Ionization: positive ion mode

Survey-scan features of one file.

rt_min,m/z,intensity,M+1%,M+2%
0.49,158.960,8.6e1,-,-
0.69,146.161,9.9e1,-,-
0.70,184.957,2.1e2,-,-
0.71,109.995,8.1e2,-,-
0.71,223.982,6.2e2,-,-
0.71,640.868,5.2e2,-,-
0.71,641.866,4.2e2,-,-
0.71,213.910,3.6e2,-,-
0.71,112.003,3.6e2,-,-
0.71,382.919,2.8e2,-,-
0.71,225.982,2.4e2,21,-
0.71,384.920,2.1e2,-,-
0.71,268.943,1.8e2,-,-
0.71,415.872,1.4e2,-,-
0.71,700.778,1.4e2,-,-
0.71,151.033,1.4e2,-,-
0.71,385.908,1.2e2,-,-
0.71,525.893,9.5e1,-,-
0.71,674.820,9.1e1,-,-
0.72,182.956,5.3e2,-,-
0.72,638.868,4.4e2,-,-
0.72,639.871,4.1e2,-,-
0.72,213.911,3.8e2,-,-
0.72,671.822,3.7e2,61,-
0.72,200.968,3.7e2,-,-
0.72,669.823,3.5e2,-,-
0.72,254.936,3.4e2,-,-
0.72,670.824,2.9e2,-,-
0.72,642.858,2.9e2,-,-
0.72,224.985,2.1e2,-,-
0.72,643.851,1.8e2,-,-
0.72,114.986,1.7e2,-,-
0.72,383.923,1.7e2,-,-
0.72,202.968,1.5e2,-,-
0.72,128.017,1.4e2,-,-
0.72,702.775,1.4e2,-,-
0.72,201.970,1.3e2,-,-
0.72,410.914,1.3e2,-,-
0.72,112.966,1.3e2,-,-
0.72,644.846,1.3e2,-,-
0.72,526.895,1.1e2,-,-
0.72,255.939,1.0e2,-,-
0.72,612.866,9.7e1,-,-
0.72,555.846,9.3e1,-,-
0.72,270.941,9.1e1,-,-
0.73,413.877,2.6e2,-,-
0.73,183.958,1.8e2,-,-
0.73,524.896,1.1e2,-,-
0.74,140.958,3.3e2,-,-
0.76,320.858,1.2e3,-,-
0.76,351.813,3.9e2,-,-
0.78,542.718,4.9e2,-,-
0.78,458.761,4.3e2,-,-
0.78,544.717,2.6e2,-,-
0.78,274.870,2.1e2,-,-
0.78,442.790,1.4e2,-,-
0.78,374.801,1.0e2,-,-
0.79,380.758,5.8e2,-,-
0.79,208.881,4.5e2,-,-
0.79,632.637,3.6e2,-,-
0.79,716.597,3.4e2,-,-
0.79,634.635,2.3e2,-,-
0.79,802.547,1.6e2,-,-
0.80,290.840,2.5e3,-,-
0.80,206.877,1.4e3,-,-
0.80,122.920,1.0e3,-,-
0.80,292.841,8.2e2,-,-
0.80,296.802,3.4e2,-,-
0.80,214.840,2.2e2,-,-
0.80,124.920,2.0e2,-,-
0.80,700.623,1.4e2,-,-
0.80,702.619,1.1e2,-,-
0.80,980.423,9.1e1,-,-
0.80,706.581,1.6e2,-,-
0.80,538.667,1.3e2,-,-
0.81,208.968,1.3e3,-,-
0.81,112.893,5.3e2,-,-
0.81,114.891,2.5e2,-,-
0.82,222.985,4.9e2,-,-
0.82,204.867,3.3e2,-,-
0.83,175.114,3.2e2,-,-
0.84,185.028,8.9e2,-,-
0.84,171.013,5.1e2,-,-
0.84,222.023,1.5e2,-,-
0.84,105.109,1.1e2,-,-
0.85,184.069,1.7e2,-,-
0.85,102.052,1.9e2,-,-
0.86,147.071,6.0e2,-,-
0.86,215.014,3.1e2,-,-
0.86,104.067,2.4e2,-,-
0.86,174.890,1.8e2,-,-
0.86,310.818,1.0e2,-,-
0.86,149.063,8.7e1,-,-
0.87,219.021,1.5e2,-,-
0.88,219.024,1.4e2,-,-
0.89,455.106,5.3e2,-,-
0.90,249.032,1.1e2,-,-
0.90,457.105,9.2e1,-,-
0.91,247.041,8.7e1,-,-
0.92,543.120,9.3e2,18,-
0.93,348.060,1.1e3,18,-
0.93,325.104,4.7e2,-,-
0.93,335.057,4.4e2,-,-
0.93,276.113,4.3e2,-,-
0.93,116.066,3.2e2,-,-
0.93,503.198,2.4e2,-,-
0.93,343.117,2.4e2,-,-
0.93,127.037,2.3e2,-,-
0.93,161.088,1.7e2,-,-
0.93,123.052,1.5e2,-,-
0.93,145.046,1.4e2,-,-
0.93,783.197,1.1e2,-,-
0.93,279.041,9.0e1,-,-
0.93,163.057,8.8e1,-,-
0.94,1065.289,2.5e2,41,-
0.94,476.155,1.4e2,-,-
0.94,484.109,1.1e2,-,-
0.94,643.155,1.0e2,-,-
0.94,261.033,8.7e1,-,-
0.95,381.057,3.7e3,-,-
0.95,382.069,1.3e3,-,-
0.95,383.070,1.0e3,19,-
0.95,723.181,5.7e2,32,18
0.95,365.098,3.9e2,-,-
0.95,475.167,1.3e2,-,-
0.95,133.058,1.3e2,-,-
0.95,707.196,1.2e2,-,-
0.96,460.196,3.8e2,-,-
0.96,1201.219,1.0e2,-,-
0.96,1543.328,9.8e1,-,-
0.96,613.140,9.1e1,-,-
0.96,118.082,2.7e2,-,-
0.96,859.107,1.8e2,32,36
0.96,265.011,9.9e1,-,-
0.97,516.995,2.6e2,15,24
0.97,1239.169,8.7e1,-,-
0.98,242.985,4.6e2,-,-
0.98,277.027,3.1e2,-,-
0.98,623.046,1.4e2,-,-
1.24,276.114,9.5e1,-,-
1.33,118.083,2.5e2,-,-
1.34,349.068,2.7e2,22,-
1.34,277.026,2.1e2,-,-
1.34,161.088,1.5e2,-,-
1.34,364.057,1.4e2,-,-
1.34,217.125,1.2e2,-,-
1.34,348.059,1.1e3,-,-
1.35,185.004,1.3e2,-,-
1.43,150.055,1.9e2,-,-
1.43,133.028,9.8e1,-,-
1.50,165.050,8.6e1,-,-
1.51,242.988,1.7e2,-,-
1.52,169.009,1.3e2,-,-
1.56,393.975,3.0e2,15,-
1.56,230.986,1.2e2,10,-
1.56,129.014,2.6e2,-,-
1.56,138.999,2.5e2,8,-
1.56,438.971,2.2e2,28,-
1.57,111.005,9.5e1,-,-
1.72,337.082,1.7e2,30,-
1.79,165.047,5.6e2,-,-
1.79,123.039,5.5e2,-,-
1.80,643.154,9.2e2,29,16
1.81,322.075,6.5e2,19,-
1.81,322.581,2.0e2,-,-
1.81,330.056,1.6e2,-,-
1.81,130.047,1.2e2,9,-
1.81,696.074,1.1e2,-,-
1.83,332.127,2.4e2,-,-
1.88,613.145,1.0e3,29,16
1.88,136.070,3.0e2,12,-
1.88,307.576,2.0e2,-,-
1.88,183.080,1.2e2,-,-
1.89,182.070,7.7e2,-,-
1.89,307.070,5.8e2,-,-
1.89,484.107,2.1e2,24,-
1.89,308.077,1.7e2,-,-
1.89,355.065,1.3e2,-,-
1.89,147.040,1.2e2,-,-
1.89,166.056,9.6e1,-,-
1.89,101.019,1.8e2,8,-
1.89,346.051,1.7e2,-,-
1.89,407.992,1.1e2,-,-
1.95,348.062,4.2e2,-,-
1.99,269.102,4.5e2,-,-
1.99,136.058,3.6e2,-,-
2.05,132.092,6.4e2,-,-
2.05,152.053,1.6e2,-,-
2.05,284.095,1.0e2,-,-
2.05,133.101,9.9e1,-,-
2.11,346.107,1.7e2,-,-
2.11,334.156,8.9e1,-,-
2.12,334.151,1.0e2,-,-
2.16,229.150,1.5e2,-,-
2.19,261.138,9.0e1,-,-
2.21,568.128,1.0e2,-,-
2.27,160.072,1.3e2,-,-
2.27,203.135,8.6e1,-,-
2.30,538.114,1.4e2,-,-
2.46,247.122,1.5e2,-,-
